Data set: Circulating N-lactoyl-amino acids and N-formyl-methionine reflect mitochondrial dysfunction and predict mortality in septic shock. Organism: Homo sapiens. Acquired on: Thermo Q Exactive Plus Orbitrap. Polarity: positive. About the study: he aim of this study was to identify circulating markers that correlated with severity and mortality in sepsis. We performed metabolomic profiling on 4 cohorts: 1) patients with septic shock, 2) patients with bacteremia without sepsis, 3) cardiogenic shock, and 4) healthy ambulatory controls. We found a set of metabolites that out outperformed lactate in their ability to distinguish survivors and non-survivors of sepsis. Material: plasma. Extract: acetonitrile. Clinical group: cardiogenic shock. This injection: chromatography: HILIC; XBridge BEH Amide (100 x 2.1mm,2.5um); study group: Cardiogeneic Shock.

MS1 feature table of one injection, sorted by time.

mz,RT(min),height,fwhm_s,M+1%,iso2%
632.400,4.37,1.3e5,7,-,-
637.355,4.37,1.3e5,7,55,-
434.999,4.37,1.1e5,9,-,-
231.084,4.37,9.9e4,4,-,-
159.113,4.37,8.9e4,11,-,-
176.037,4.37,6.5e4,7,-,-
385.310,4.37,6.3e4,5,-,-
184.097,4.37,5.4e4,10,-,-
286.107,4.37,5.3e4,5,-,-
381.105,4.37,5.3e4,6,-,-
492.958,4.37,5.0e4,5,-,-
253.101,4.37,4.6e4,6,-,-
244.968,4.37,4.5e4,7,-,-
344.912,4.37,4.2e4,7,-,-
195.121,4.37,3.9e4,24,-,-
150.032,4.37,3.8e4,6,-,-
268.090,4.39,2.8e5,7,-,-
304.161,4.39,1.1e5,6,-,-
615.373,4.39,8.7e4,7,-,-
284.064,4.39,8.5e4,7,-,-
659.337,4.39,7.6e4,5,-,-
403.320,4.39,6.6e4,6,-,-
140.038,4.41,4.1e5,6,-,-
228.994,4.41,2.5e5,11,-,-
160.097,4.41,2.0e5,11,-,-
152.071,4.41,1.9e5,5,-,-
184.001,4.41,1.6e5,6,-,-
87.093,4.41,1.6e5,4,-,-
274.165,4.41,1.1e5,6,-,-
259.048,4.41,1.1e5,6,-,-
746.468,4.41,8.7e4,5,-,-
382.071,4.41,8.6e4,9,-,-
616.370,4.41,8.5e4,6,-,-
279.134,4.41,5.6e4,11,-,-
601.265,4.41,5.4e4,5,-,-
277.089,4.41,4.5e4,9,-,-
176.066,4.43,1.2e6,6,7,-
199.063,4.43,8.0e5,6,-,-
243.074,4.43,4.7e5,6,-,-
144.066,4.43,4.6e5,11,-,-
